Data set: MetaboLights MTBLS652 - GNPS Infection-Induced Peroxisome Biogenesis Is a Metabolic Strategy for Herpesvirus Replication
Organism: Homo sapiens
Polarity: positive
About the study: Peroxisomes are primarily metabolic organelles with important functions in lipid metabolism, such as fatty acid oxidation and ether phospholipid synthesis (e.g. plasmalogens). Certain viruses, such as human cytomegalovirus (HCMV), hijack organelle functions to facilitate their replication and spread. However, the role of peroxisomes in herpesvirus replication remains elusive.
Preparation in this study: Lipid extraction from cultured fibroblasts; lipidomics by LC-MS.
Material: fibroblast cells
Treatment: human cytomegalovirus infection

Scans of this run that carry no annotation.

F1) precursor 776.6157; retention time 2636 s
- 33-100%: 661.2571 / 591.4616 / 758.7075 / 502.7704 / 635.5577
- 8-33%: 740.2105 / 758.0353 / 658.4061 / 392.1470 / 647.2068 / 723.2942 / 557.1194 / 590.7944 / 676.2911 / 508.3875 / 354.7089
- 0-8%: 655.5496 / 615.2164 / 707.8661 / 617.2034 / 702.8115 / 677.5000 / 632.2025 / 715.7952 / 531.0000 / 446.5399 / 369.2500 / 449.0833 / 294.1667 / 364.1667 / 284.0833 / 618.8334 / 395.0833 / 666.1667 / 313.0000

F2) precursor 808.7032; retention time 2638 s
- 33-100%: 264.1932 / 628.3166 / 278.3273 / 630.4434
- 8-33%: 790.1401 / 646.2699 / 748.9799 / 678.8868 / 667.4279 / 773.0471 / 521.0653 / 695.8069 / 382.4471
- 0-8%: 580.3004 / 721.0471 / 451.3766 / 587.0460 / 727.9437 / 744.7355 / 600.9555 / 771.5428 / 762.3538 / 602.2096 / 535.0833 / 392.2955 / 674.8334

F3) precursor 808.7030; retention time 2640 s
- 33-100%: 264.2133 / 628.2457 / 278.1703 / 791.1830 / 616.2874 / 744.9587
- 8-33%: 691.2444 / 645.8952 / 722.2131 / 549.4239 / 762.4545 / 407.9683 / 773.1176 / 646.7988 / 693.6964 / 749.1254 / 619.5461 / 412.2024
- 0-8%: 671.5449 / 655.0240 / 390.2011 / 620.2054 / 447.3623 / 485.1959 / 630.2457 / 395.0352 / 764.0834 / 537.3834 / 535.4539 / 640.3803 / 743.3334

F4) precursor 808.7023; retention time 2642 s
- 33-100%: 264.1903 / 628.4944 / 278.1566
- 8-33%: 646.0764 / 630.5241 / 646.6052 / 749.4371 / 748.7117 / 773.3102 / 688.3713 / 744.5379 / 774.8220 / 790.5016 / 392.0024 / 649.1664 / 684.3875 / 403.9436
- 0-8%: 642.3702 / 789.3622 / 546.0380 / 758.3859 / 543.1082 / 575.4443 / 762.7935 / 448.2836 / 282.0530 / 655.1984 / 625.2131 / 686.7116 / 638.1292

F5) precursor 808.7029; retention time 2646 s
- 33-100%: 264.1837 / 628.1445
- 8-33%: 278.1226 / 790.2016 / 645.9658 / 646.4870 / 761.6661 / 762.2557 / 748.9195 / 691.5948 / 690.9968 / 541.6564 / 714.6648 / 542.5847 / 446.2890 / 523.5375 / 773.2154
- 0-8%: 764.3748 / 704.5301 / 630.2870 / 791.2360 / 765.1304 / 547.4555 / 537.1187 / 739.9666 / 551.7907 / 576.7084 / 392.2500 / 745.4167

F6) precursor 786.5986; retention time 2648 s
- 33-100%: 392.0982
- 8-33%: 395.1627 / 768.4977 / 769.3349 / 294.1363 / 645.2640 / 423.0026 / 491.2640 / 519.2585 / 601.2744 / 751.1663 / 488.9632
- 0-8%: 515.4490 / 390.2001 / 364.1705 / 670.2861 / 688.0054 / 543.0291 / 688.7881 / 378.3705

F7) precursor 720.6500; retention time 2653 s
- 33-100%: 685.2026 / 703.4225 / 311.2932 / 579.3398 / 449.0734 / 702.1348
- 8-33%: 524.2030 / 421.1422 / 676.1334 / 685.9479 / 702.7164 / 605.4133 / 657.4066 / 376.0193 / 487.0459 / 673.9584 / 479.2046 / 464.6725 / 628.6985 / 525.3626 / 435.2114 / 341.1113 / 339.3015 / 660.7808 / 428.7909 / 677.8624
- 0-8%: 656.0305 / 674.4647 / 675.2150 / 624.7838 / 491.2956 / 571.6219 / 450.5420

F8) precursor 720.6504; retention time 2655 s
- 33-100%: 685.4451 / 703.1882 / 449.2295 / 579.2745
- 8-33%: 605.3445 / 421.2598 / 311.2478 / 599.0005 / 702.1124 / 684.9289 / 338.9099 / 495.7307 / 675.2538 / 674.3712
- 0-8%: 603.0306 / 639.1970 / 658.2143 / 574.0460 / 657.4956 / 592.5386 / 557.1125 / 582.7153 / 295.1091 / 355.0430 / 289.0275 / 620.4567 / 382.2919

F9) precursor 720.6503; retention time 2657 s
- 33-100%: 685.2875 / 449.2419
- 8-33%: 579.3608 / 311.1302 / 702.5555 / 605.3007 / 674.1359 / 702.0474 / 703.2534 / 676.2964 / 688.3680 / 339.2677 / 599.2537 / 703.8452
- 0-8%: 492.3725 / 683.8854

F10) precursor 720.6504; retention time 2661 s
- 33-100%: 685.3372 / 703.3035 / 421.2326 / 311.0270
- 8-33%: 702.3027 / 449.1751 / 598.8323 / 579.2654 / 676.0194 / 307.0809 / 585.4272 / 526.3258 / 339.3282 / 376.9135 / 704.3604 / 591.1150 / 674.0690
- 0-8%: 656.9799 / 524.1908 / 605.3074 / 603.4231 / 671.0253 / 527.2858 / 630.3704 / 711.8714 / 423.2947

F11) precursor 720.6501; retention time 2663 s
- 33-100%: 685.2972 / 703.2844 / 449.0619
- 8-33%: 421.4101 / 579.1381 / 311.1970 / 702.4646 / 603.3742 / 454.0092
- 0-8%: 684.5643 / 634.6156 / 668.2803 / 605.4233 / 676.2975 / 676.9344 / 339.0804 / 465.4079 / 620.4022 / 577.4624 / 674.1913 / 657.3655 / 324.2828 / 651.7909 / 323.1263

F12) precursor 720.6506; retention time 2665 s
- 33-100%: 685.1452 / 703.3342 / 449.0551 / 702.5651 / 421.2362 / 339.2151
- 8-33%: 579.3184 / 685.6467 / 311.2483 / 605.3326 / 584.2343 / 675.9879 / 684.0682 / 350.8155 / 475.3275 / 647.0999 / 559.2523
- 0-8%: 598.6949 / 675.0447 / 620.6113 / 613.0399 / 645.9445 / 317.8692 / 590.5308 / 674.2833 / 701.4534 / 524.9458 / 273.9668 / 640.3629 / 217.0320 / 657.4583

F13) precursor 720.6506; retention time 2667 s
- 33-100%: 685.2155 / 703.1816
- 8-33%: 449.2605 / 421.1865 / 656.8811 / 598.8586 / 311.2588 / 339.1383 / 579.5096
- 0-8%: 585.3935 / 685.7875 / 676.3480 / 660.5742 / 683.6608 / 639.2995 / 619.3734 / 408.0038 / 605.0725 / 674.1187 / 657.4528 / 398.2829

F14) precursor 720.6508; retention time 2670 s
- 33-100%: 685.3193 / 703.3695
- 8-33%: 579.3732 / 421.1452 / 702.4230 / 449.3924 / 599.1843 / 585.6599 / 524.2747
- 0-8%: 339.1203 / 311.2018 / 605.3248 / 684.3834 / 546.2410 / 477.3344 / 527.2635 / 657.0287 / 469.7158 / 676.3632 / 603.1567 / 620.5001

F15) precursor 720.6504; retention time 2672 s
- 33-100%: 685.2819 / 703.1231 / 579.3037 / 421.0684
- 8-33%: 449.3514 / 685.8019 / 339.3114 / 605.5166 / 673.9416 / 356.2766 / 599.5072 / 465.2609 / 311.1678 / 659.4240 / 705.0707
- 0-8%: 703.7781 / 702.3433 / 492.2857 / 598.9620 / 405.0491 / 524.9498 / 431.8052 / 517.2806 / 475.2086 / 538.6930 / 524.3806 / 656.9473 / 624.3704

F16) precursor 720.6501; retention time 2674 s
- 33-100%: 685.3230 / 702.9032 / 703.4044
- 8-33%: 674.3433 / 421.2124 / 702.3013 / 449.2676 / 579.3396 / 339.2492 / 701.2864
- 0-8%: 620.6699 / 423.1628 / 350.9944 / 311.2938 / 310.7455 / 590.3253 / 526.2308 / 477.2436 / 520.0344 / 605.5142 / 684.7889 / 393.0283

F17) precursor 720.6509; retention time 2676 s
- 33-100%: 685.3692 / 703.2385 / 449.3500
- 8-33%: 579.4318 / 684.4869 / 421.2046 / 701.6059 / 605.5979 / 702.2753
- 0-8%: 339.3191 / 525.2598 / 232.7813 / 688.7916 / 590.7814 / 431.3158 / 631.6985 / 508.9446 / 623.3689 / 562.3156 / 311.2469

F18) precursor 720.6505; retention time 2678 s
- 33-100%: 685.3376 / 703.3231
- 8-33%: 311.2586 / 421.3444 / 449.0385 / 579.2890 / 702.3967 / 339.2495 / 673.9927 / 605.2592 / 632.0416 / 524.9861
- 0-8%: 675.1361 / 598.7789 / 661.2074

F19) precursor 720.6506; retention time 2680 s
- 33-100%: 685.4071 / 703.1876
- 8-33%: 702.3525 / 449.3196 / 579.2928 / 339.0839 / 421.2381 / 605.3006 / 703.6954
- 0-8%: 311.1745 / 526.2388 / 639.1912 / 661.1745 / 345.9198 / 700.8655 / 573.2536 / 557.3609

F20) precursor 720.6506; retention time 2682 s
- 33-100%: 685.4370 / 703.1670
- 8-33%: 449.1709 / 605.2637 / 684.8764 / 579.4175 / 421.1265 / 339.2012 / 702.2973 / 451.2781
- 0-8%: 561.8982 / 675.2650 / 523.7952 / 661.2953 / 567.3633 / 704.0312 / 597.7916 / 599.1877 / 379.2790 / 656.7881 / 635.3774 / 313.2677 / 600.0519 / 593.7798

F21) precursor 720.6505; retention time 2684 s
- 33-100%: 685.3564 / 703.2930
- 8-33%: 702.4351 / 421.2318 / 449.2287 / 579.4716 / 311.1653 / 339.2440 / 605.3216
- 0-8%: 598.7407 / 570.8983 / 525.0893 / 584.5413

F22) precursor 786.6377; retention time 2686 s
- 33-100%: 364.0920 / 392.0799 / 423.1899 / 474.1325
- 8-33%: 768.2464 / 395.1247 / 266.2421 / 294.1292

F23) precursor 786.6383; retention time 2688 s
- 33-100%: 364.0624 / 392.0975 / 423.1936
- 8-33%: 474.1324 / 768.2847 / 395.2279 / 266.2446
- 0-8%: 294.2478

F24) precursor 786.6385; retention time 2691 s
- 33-100%: 364.0890 / 392.0949
- 8-33%: 423.1637 / 474.1588 / 395.1209 / 266.1672 / 768.2363 / 294.2292

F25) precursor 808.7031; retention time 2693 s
- 33-100%: 264.1233 / 765.2858
- 8-33%: 628.4517 / 627.9388 / 630.5125 / 646.3033 / 749.3583 / 772.4116
- 0-8%: 790.5464 / 685.6070 / 645.5076 / 414.2068 / 747.1702 / 250.2233 / 524.2596

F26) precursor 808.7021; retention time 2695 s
- 33-100%: 765.2231 / 264.2467 / 628.3199
- 8-33%: 630.4319 / 646.6215 / 790.0440 / 278.2428 / 791.2744 / 790.6402 / 667.2273
- 0-8%: 748.9997 / 496.8608 / 382.3136 / 745.0477 / 616.5095 / 646.0943 / 772.7284 / 561.0853 / 535.6246 / 749.5789

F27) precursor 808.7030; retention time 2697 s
- 33-100%: 765.2211 / 264.1557 / 628.1992
- 8-33%: 630.6196 / 278.1394 / 790.5474
- 0-8%: 382.3593 / 763.2208 / 646.3809 / 616.4767 / 727.1456

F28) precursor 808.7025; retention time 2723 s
- 33-100%: 765.1951 / 264.2321 / 628.2190
- 8-33%: 646.2849 / 278.2074
- 0-8%: 630.2173 / 497.2061 / 630.7462 / 382.3573 / 667.3482 / 762.1468

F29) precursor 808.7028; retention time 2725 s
- 33-100%: 765.1512 / 264.1099 / 628.4061
- 8-33%: 646.4059 / 278.2222 / 765.7322
- 0-8%: 630.3644 / 645.5001 / 627.7953 / 790.5900

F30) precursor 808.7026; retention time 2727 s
- 33-100%: 765.2499 / 264.1135 / 628.2492
- 8-33%: 278.1628 / 646.4162 / 790.5057 / 630.3659 / 764.7034
- 0-8%: 414.1612

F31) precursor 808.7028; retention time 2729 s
- 33-100%: 765.2130 / 264.1029 / 628.3755
- 8-33%: 278.1974 / 646.1530 / 772.3206 / 630.5392
- 0-8%: 497.2561 / 727.2569 / 382.2978 / 392.1682

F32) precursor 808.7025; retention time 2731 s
- 33-100%: 765.1359 / 264.2424
- 8-33%: 628.3299 / 646.3215 / 278.0808
- 0-8%: 765.7651 / 627.4476 / 382.4257 / 645.6833 / 709.5445

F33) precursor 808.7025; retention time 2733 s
- 33-100%: 765.1469 / 264.0540
- 8-33%: 628.2664 / 278.3246 / 646.3064 / 765.7140
- 0-8%: 772.4172 / 790.4327 / 496.7811 / 630.5423 / 684.9980

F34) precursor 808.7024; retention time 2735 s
- 33-100%: 765.1319
- 8-33%: 264.1872 / 630.4858 / 628.0461 / 765.6472 / 790.6562 / 628.5468
- 0-8%: 278.0334 / 646.2604

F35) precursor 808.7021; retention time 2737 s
- 33-100%: 765.1823
- 8-33%: 264.2549 / 628.2340 / 278.3032
- 0-8%: 790.3408 / 667.4740 / 765.7932 / 368.2498 / 521.1992

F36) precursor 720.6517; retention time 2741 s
- 33-100%: 685.4183 / 703.3997
- 8-33%: 579.1122 / 449.2802 / 702.6136 / 311.1585 / 447.3597 / 337.2862
- 0-8%: 598.9543 / 446.7483 / 313.2607 / 561.9872 / 593.9144 / 577.2939 / 658.2126 / 419.1241 / 605.5452 / 415.2950 / 610.1942 / 278.2763

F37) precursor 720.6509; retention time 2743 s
- 33-100%: 703.0220 / 685.4660
- 8-33%: 598.8624 / 703.5305 / 701.9299 / 579.2374 / 532.2767
- 0-8%: 658.4298 / 603.1409 / 632.1995 / 337.0894 / 464.3916 / 449.2419 / 465.4530 / 659.8671 / 451.3375 / 579.7427 / 675.2155 / 423.0364

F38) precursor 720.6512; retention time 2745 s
- 33-100%: 685.2341 / 703.4011
- 8-33%: 702.7817 / 605.2303 / 579.4469 / 313.0992 / 447.1029
- 0-8%: 449.0534 / 656.3163 / 577.2017 / 423.3647 / 439.2142 / 554.1385 / 685.8544

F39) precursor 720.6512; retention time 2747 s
- 33-100%: 703.1312 / 685.3124
- 8-33%: 702.1979 / 703.7638 / 579.4166 / 313.2290
- 0-8%: 449.1495 / 447.3390 / 497.1487 / 675.3110 / 344.9754

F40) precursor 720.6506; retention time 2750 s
- 33-100%: 703.2475 / 685.4082
- 8-33%: 702.2057 / 684.8877 / 579.2802 / 675.2313 / 605.1213 / 661.2408 / 599.1574 / 418.4787
- 0-8%: 423.1595 / 656.8868 / 447.4367 / 577.3148 / 446.8436 / 337.1889 / 449.2438 / 690.3247 / 672.5796 / 313.1606 / 701.2511
